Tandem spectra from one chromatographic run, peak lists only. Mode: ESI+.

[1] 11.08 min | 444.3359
BEGIN PEAKS
121.104 = 257
135.971 = 397
174.989 = 292
179.067 = 949
189.006 = 462
259.033 = 597
315.101 = 370
333.110 = 621
343.168 = 281
345.184 = 370
389.168 = 1000
441.319 = 227
444.338 = 815
END PEAKS

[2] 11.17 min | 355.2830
BEGIN PEAKS
103.076 = 51
105.032 = 50
115.964 = 115
353.197 = 98
353.262 = 62
355.283 = 1000
END PEAKS

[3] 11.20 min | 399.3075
BEGIN PEAKS
105.034 = 40
115.963 = 148
117.959 = 91
133.975 = 64
149.985 = 40
163.074 = 68
397.300 = 32
399.307 = 1000
END PEAKS

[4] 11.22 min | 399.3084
BEGIN PEAKS
115.965 = 120
116.969 = 65
117.959 = 46
133.974 = 62
149.983 = 48
189.020 = 37
399.308 = 1000
END PEAKS

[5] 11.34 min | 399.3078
BEGIN PEAKS
115.963 = 82
116.972 = 93
133.977 = 75
147.117 = 110
208.039 = 32
248.072 = 50
264.100 = 66
324.650 = 45
325.650 = 30
344.674 = 34
352.678 = 241
353.179 = 78
353.684 = 90
397.299 = 42
399.308 = 1000
END PEAKS

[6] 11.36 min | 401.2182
BEGIN PEAKS
105.034 = 55
115.967 = 115
116.972 = 115
117.960 = 96
133.975 = 110
147.117 = 65
149.987 = 67
191.148 = 82
248.071 = 118
250.063 = 87
264.101 = 69
271.106 = 71
344.668 = 64
352.680 = 462
353.184 = 166
353.678 = 229
354.175 = 88
354.683 = 70
399.219 = 56
399.309 = 1000
END PEAKS

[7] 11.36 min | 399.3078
BEGIN PEAKS
115.963 = 164
133.976 = 50
147.118 = 73
151.982 = 44
248.071 = 47
250.065 = 36
264.101 = 70
271.111 = 33
344.662 = 34
352.678 = 284
353.186 = 88
353.679 = 37
397.297 = 40
399.307 = 1000
END PEAKS

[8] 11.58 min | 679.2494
BEGIN PEAKS
115.966 = 26
243.098 = 25
337.103 = 552
338.108 = 92
365.135 = 1000
366.139 = 250
367.142 = 51
END PEAKS

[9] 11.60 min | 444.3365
BEGIN PEAKS
95.087 = 254
115.964 = 254
131.000 = 175
174.991 = 183
179.067 = 474
189.005 = 358
197.064 = 181
259.034 = 526
315.098 = 571
333.106 = 289
343.166 = 269
352.665 = 200
389.171 = 940
441.324 = 222
444.336 = 1000
END PEAKS

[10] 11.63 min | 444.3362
BEGIN PEAKS
115.966 = 200
134.991 = 155
157.014 = 233
159.021 = 161
167.037 = 200
177.023 = 247
179.068 = 557
189.002 = 281
203.017 = 200
259.033 = 497
315.095 = 462
333.107 = 462
343.160 = 167
349.188 = 169
371.157 = 159
389.171 = 1000
390.181 = 147
444.341 = 976
END PEAKS

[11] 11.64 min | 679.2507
BEGIN PEAKS
337.105 = 491
338.108 = 117
365.087 = 41
365.136 = 1000
366.139 = 198
367.141 = 25
END PEAKS

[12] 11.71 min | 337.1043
BEGIN PEAKS
97.101 = 29
115.967 = 33
133.975 = 39
335.182 = 174
335.223 = 30
337.104 = 1000
END PEAKS

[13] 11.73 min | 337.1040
BEGIN PEAKS
115.964 = 68
335.182 = 147
337.103 = 1000
END PEAKS

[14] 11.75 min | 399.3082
BEGIN PEAKS
115.962 = 101
133.974 = 69
397.287 = 66
399.307 = 1000
END PEAKS

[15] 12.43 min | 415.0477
BEGIN PEAKS
105.034 = 305
106.038 = 24
149.059 = 1000
150.063 = 90
150.983 = 119
168.994 = 52
177.000 = 38
192.909 = 34
194.975 = 42
195.010 = 96
212.984 = 169
220.993 = 22
230.994 = 40
238.999 = 211
240.005 = 21
257.009 = 34
265.014 = 56
283.025 = 231
284.026 = 25
343.022 = 22
END PEAKS

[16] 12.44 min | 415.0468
BEGIN PEAKS
105.033 = 409
149.059 = 1000
150.063 = 145
150.983 = 95
151.985 = 23
168.995 = 35
176.997 = 22
194.974 = 41
195.011 = 121
212.983 = 163
220.990 = 31
226.893 = 26
230.992 = 58
239.000 = 202
257.010 = 26
265.016 = 50
266.998 = 28
282.925 = 21
283.026 = 319
284.031 = 28
END PEAKS

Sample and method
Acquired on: maXis
Study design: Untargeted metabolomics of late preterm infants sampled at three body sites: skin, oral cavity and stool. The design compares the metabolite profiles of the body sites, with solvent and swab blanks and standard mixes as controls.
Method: C18 RP-UPLC maXis Impact positive mode
Run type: blank
Keywords: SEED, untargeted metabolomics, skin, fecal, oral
